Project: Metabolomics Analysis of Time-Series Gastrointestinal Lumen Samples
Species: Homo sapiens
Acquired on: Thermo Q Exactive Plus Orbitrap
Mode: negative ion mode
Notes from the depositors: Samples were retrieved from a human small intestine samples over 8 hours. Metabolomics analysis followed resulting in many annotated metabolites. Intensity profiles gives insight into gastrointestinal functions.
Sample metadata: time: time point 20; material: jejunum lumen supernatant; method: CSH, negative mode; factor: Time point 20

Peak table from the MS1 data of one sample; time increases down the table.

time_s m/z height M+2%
193 477.278 1.2e5 -
193 332.269 4.2e5 -
193 486.310 2.7e5 -
193 434.336 2.3e5 -
193 641.571 5.3e5 -
193 304.212 2.2e5 -
193 445.352 2.0e5 -
194 439.282 3.0e5 -
194 431.336 2.8e5 -
194 299.005 1.7e5 -
194 284.989 1.2e5 -
194 175.952 1.2e5 -
195 383.315 2.3e5 -
195 292.945 1.7e5 -
195 213.133 1.4e5 -
195 116.927 1.2e5 -
195 135.034 2.4e5 -
195 214.064 1.3e5 -
195 352.928 1.2e5 -
196 760.517 4.3e5 -
196 137.026 2.7e5 -
196 212.051 2.1e5 -
196 762.533 3.7e5 -
196 434.931 9.1e4 -
196 440.948 8.3e4 -
197 198.058 2.4e5 -
197 295.263 1.9e5 -
197 409.243 1.9e5 -
197 445.220 4.4e5 -
197 232.978 3.0e5 -
197 373.313 1.0e5 -
197 404.896 1.3e5 -
197 215.081 8.3e4 -
198 405.266 3.3e5 -
198 407.262 1.6e5 -
198 116.024 8.9e4 -
198 710.535 1.8e5 -
198 297.279 1.4e5 -
198 381.008 1.4e5 -
198 483.244 1.4e5 -
198 469.210 1.0e5 -
199 712.550 2.2e5 -
199 482.331 1.6e5 -
199 300.911 6.3e4 -
199 146.023 1.1e5 -
199 760.518 2.2e5 -
199 446.222 1.1e5 -
200 202.986 2.1e5 -
200 213.021 1.4e5 -
200 246.980 1.0e5 -
200 366.992 9.8e4 -
201 116.927 1.3e5 -
201 312.897 9.3e4 -
201 462.255 1.6e5 -
201 213.134 1.3e5 -
201 215.081 7.4e4 -
202 210.930 5.9e5 -
202 215.003 3.8e5 -
202 212.099 1.8e5 -
202 159.974 1.7e5 -
202 116.024 1.0e5 -
202 234.920 3.6e5 -
202 135.034 2.1e5 -
202 443.336 1.8e5 -
203 394.286 1.0e5 -
203 469.264 4.0e5 -
203 233.923 2.3e5 -
203 710.535 1.9e5 -
203 212.051 1.9e5 -
203 760.518 1.5e5 -
203 420.322 9.7e4 -
203 143.023 1.0e5 -
203 391.302 6.2e4 -
204 445.352 1.6e5 -
204 297.279 2.6e5 -
204 212.099 2.0e5 -
204 242.984 9.4e4 -
204 254.960 2.8e5 -
204 474.852 9.9e4 -
205 332.270 1.3e5 -
205 279.232 1.2e5 -
205 127.000 6.4e5 -
205 447.217 2.0e5 -
205 212.044 9.8e4 -
206 135.034 2.3e5 -
206 393.283 2.2e5 -
206 137.026 2.0e5 -
206 214.065 1.6e5 -
206 383.352 1.1e5 -
206 653.462 9.7e4 -
207 421.307 6.0e5 40
207 736.517 2.4e5 -
207 212.051 2.1e5 -
207 118.028 1.3e5 -
208 288.908 3.5e5 -
208 431.336 2.9e5 -
208 374.893 1.6e5 -
208 264.016 1.0e5 -
208 212.926 3.2e5 -
208 212.046 1.6e5 -
208 440.947 9.3e4 -
209 139.005 4.9e5 -
209 335.294 2.7e5 -
209 116.971 2.1e5 -
209 213.022 1.2e5 -
209 215.081 9.5e4 -
209 492.361 1.5e5 -
209 507.374 1.4e5 -
209 465.325 1.3e5 -
209 156.996 1.0e5 -
210 137.026 2.0e5 -
210 419.318 2.9e5 -
210 316.103 1.3e5 -
210 370.867 1.4e5 -
211 478.932 9.6e4 -
212 686.535 1.6e5 -
212 175.952 1.2e5 -
212 212.051 1.9e5 -
212 136.935 9.5e4 -
212 235.952 9.1e4 -
212 736.518 1.9e5 -
212 142.977 8.7e4 -
213 694.465 4.0e5 -
213 445.352 1.1e5 -
213 300.911 9.7e4 -
213 431.336 6.7e5 -
213 407.292 2.0e5 -
213 434.337 1.4e5 -
213 409.290 1.0e5 -
213 118.968 9.3e4 -
214 712.551 5.4e5 -
214 397.331 3.5e5 -
214 135.034 2.3e5 -
215 286.911 6.3e5 -
215 215.081 8.1e4 -
215 297.996 1.7e5 -
215 440.947 9.6e4 -
216 323.294 3.9e5 -
216 142.039 9.4e4 -
216 686.535 1.5e5 -
216 692.491 9.7e4 -
217 401.326 1.1e5 -
217 364.888 1.1e5 -
217 738.506 3.0e5 -
217 215.081 6.5e4 -
218 213.015 8.3e4 -
218 213.020 1.4e5 -
218 507.373 1.3e5 -
219 418.911 1.6e5 -
219 358.994 1.1e5 -
219 339.326 2.8e5 -
220 712.550 6.1e5 -
220 268.900 1.4e5 -
220 655.420 9.2e4 -
220 137.026 2.5e5 -
220 287.910 1.1e5 -
221 213.132 1.4e5 -
221 276.942 1.2e5 -
221 212.103 1.1e5 -
221 209.933 1.1e5 -
221 156.942 2.6e5 -
221 414.886 1.6e5 -
221 212.041 7.9e4 -
221 215.081 7.0e4 -
222 470.267 9.9e4 -
222 137.026 2.0e5 -
223 744.523 1.4e5 -
223 482.332 2.1e5 -
223 483.326 2.1e5 -
223 769.501 1.2e5 -
223 297.152 9.8e4 -
223 215.081 8.5e4 -
224 439.282 2.4e5 -
224 298.129 1.7e5 -
224 393.283 1.4e5 -
224 508.348 1.3e5 -
224 496.889 1.3e5 -
224 114.935 1.3e5 -
224 500.914 1.0e5 -
224 441.279 6.7e4 -
224 396.347 3.5e5 -
224 459.325 3.1e5 -
224 116.971 2.2e5 -
224 135.034 2.2e5 -
224 445.352 2.1e5 -
224 372.302 1.8e5 -
224 492.361 1.6e5 -
224 440.284 1.2e5 -
225 137.026 2.6e5 -
225 370.243 1.3e5 -
226 240.944 9.5e4 -
227 393.297 2.9e5 -
227 407.282 1.7e5 -
227 211.227 1.5e5 -
227 212.926 2.6e5 -
227 135.034 2.4e5 -
228 213.132 1.4e5 -
228 279.232 1.2e5 -
229 325.183 1.9e5 -
229 137.026 1.8e5 -
229 445.352 2.1e5 -
230 764.549 1.1e5 -
231 597.391 1.7e5 -
231 336.909 1.2e5 -
232 714.506 2.0e5 -
232 297.997 1.6e5 -
232 471.367 9.8e4 -
232 157.014 8.5e4 -
232 116.024 1.3e5 -
232 215.081 7.7e4 -
232 240.945 7.8e4 -
233 214.065 1.5e5 -
233 156.979 8.8e4 -
233 312.897 1.0e5 -
233 246.980 1.0e5 -
234 778.513 4.8e5 -
234 137.026 1.8e5 -
234 212.051 2.3e5 -
234 484.019 1.3e5 -
234 213.019 1.3e5 -
234 211.226 1.5e5 -
234 212.047 1.4e5 -
234 482.022 1.0e5 -
235 403.305 1.5e5 -
235 740.522 1.1e5 -
235 269.248 1.2e5 -
235 609.391 8.7e4 -
235 116.927 1.2e5 -
235 426.932 9.4e4 -
236 215.081 8.2e4 -
236 507.377 1.1e5 -
236 287.910 1.1e5 -
236 115.919 9.8e4 -
237 393.283 1.7e5 -
238 137.026 2.2e5 -
239 913.581 3.1e5 -
239 358.994 9.7e4 -
239 292.945 1.5e5 -
239 772.520 1.3e5 -
239 325.310 8.9e4 -
240 135.034 2.2e5 -
240 915.597 6.4e5 25
240 951.573 5.5e5 61
240 771.517 2.6e5 -
241 720.523 2.0e5 -
241 212.099 1.7e5 -
241 746.538 6.4e5 15
241 220.019 1.7e5 -
241 297.152 1.1e5 -
241 440.948 9.7e4 -
242 137.026 2.4e5 -
242 135.034 1.9e5 -
242 396.929 1.8e5 -
243 171.138 1.6e5 -
243 213.019 1.3e5 -
243 425.363 1.2e5 -
243 215.081 8.2e4 -
243 172.952 6.2e4 -
244 635.451 4.1e5 -
244 378.275 1.3e5 -
244 366.992 1.1e5 -
244 336.909 1.4e5 -
244 386.342 1.4e5 -
244 211.066 9.4e4 -
244 373.009 1.5e5 -
244 474.852 8.9e4 -
245 212.096 3.1e5 -
245 439.282 2.9e5 -
245 374.893 1.5e5 -
245 441.279 1.3e5 -
245 334.105 9.9e4 -
245 446.222 9.6e4 -
245 391.302 8.1e4 -
245 325.310 4.5e5 -
245 447.216 1.3e5 -
245 146.964 1.0e5 -
246 175.952 1.1e5 -
246 215.081 7.0e4 -
246 414.886 1.7e5 -
246 146.023 9.0e4 -
246 240.944 1.1e5 -
246 201.024 8.6e4 -
247 332.269 1.0e5 -
247 364.888 1.3e5 -
247 434.860 1.1e5 -
248 351.326 4.9e5 -
248 425.363 1.9e5 -
248 230.048 8.8e4 -
249 135.034 2.1e5 -
249 212.099 1.5e5 -
249 310.901 2.8e5 -
250 316.923 9.5e4 -
251 212.048 1.7e5 -
251 135.034 1.9e5 -
251 322.893 1.1e5 -
252 486.899 8.6e4 -
252 215.067 6.6e4 -
252 358.994 1.2e5 -
252 137.026 1.5e5 -
253 828.561 6.2e5 9
253 297.997 1.7e5 -
253 213.135 1.6e5 -
253 465.324 1.1e5 -
253 299.993 9.7e4 -
253 215.081 7.9e4 -
254 135.034 2.2e5 -
255 211.226 2.3e5 -
256 212.052 2.4e5 -
256 142.040 9.5e4 -
257 325.183 2.0e5 -
257 508.348 1.9e5 -
257 484.328 1.1e5 -
257 264.016 1.0e5 -
258 284.989 1.3e5 -
258 199.169 5.4e5 -
258 135.034 2.4e5 -
258 419.318 2.2e5 -
258 137.026 2.1e5 -
258 501.378 2.1e5 -
258 298.129 1.8e5 -
258 403.305 1.5e5 -
258 336.963 1.4e5 -
258 284.267 1.4e5 -
258 121.028 1.2e5 -
258 344.134 1.1e5 -
258 297.152 9.4e4 -
259 464.329 6.2e5 -
259 439.282 4.5e5 39
259 545.385 2.9e5 -
259 418.911 1.7e5 -
259 197.047 1.6e5 -
259 370.243 1.5e5 -
259 156.996 1.2e5 -
259 449.311 6.0e5 -
259 559.401 4.9e5 -
259 293.175 3.4e5 -
259 773.532 3.1e5 -
259 378.275 2.5e5 -
259 507.374 2.2e5 -
259 409.310 1.5e5 -
259 393.294 1.4e5 -
259 157.085 1.3e5 -
259 230.048 1.2e5 -
259 316.103 1.2e5 -
259 265.147 1.0e5 -
260 223.019 2.7e5 -
260 118.028 1.3e5 -
260 366.992 1.2e5 -
260 215.081 1.1e5 -
260 496.889 1.1e5 -
260 648.369 1.1e5 -
260 139.005 4.5e5 -
260 148.112 1.4e5 -
261 176.948 3.7e5 -
261 445.352 2.0e5 -
261 439.378 1.6e5 -
261 447.217 1.5e5 -
261 334.106 6.5e4 -
261 556.855 6.4e4 -
261 212.134 5.4e5 -
261 381.372 2.6e5 -
261 214.065 1.3e5 -
261 604.470 1.2e5 -
261 212.926 2.8e5 -
261 211.226 1.9e5 -
261 753.541 1.3e5 -
261 465.325 1.3e5 -
261 201.024 1.2e5 -
261 246.980 1.1e5 -
262 288.908 2.9e5 -
262 214.065 1.6e5 -
262 268.900 1.3e5 -
263 393.283 1.8e5 -
263 312.897 9.6e4 -
263 330.999 9.0e4 -
263 240.944 1.0e5 -
264 135.034 2.2e5 -
264 212.048 1.8e5 -
264 446.222 9.9e4 -
264 421.328 1.0e5 -
265 269.248 1.2e5 -
266 453.313 4.6e5 35
266 477.357 4.0e5 -
266 463.342 3.2e5 -
266 300.911 1.1e5 -
267 365.341 5.0e5 -
267 212.093 3.4e5 -
267 212.099 2.0e5 -
267 135.034 2.1e5 -
267 213.133 1.3e5 -
268 212.135 3.9e5 -
269 286.911 5.8e5 -
269 382.914 1.2e5 -
269 230.048 9.1e4 -
270 344.929 1.2e5 -
270 396.875 6.3e4 -
271 211.226 1.7e5 -
271 414.886 1.5e5 -
271 332.270 9.5e4 -
271 364.888 1.1e5 -
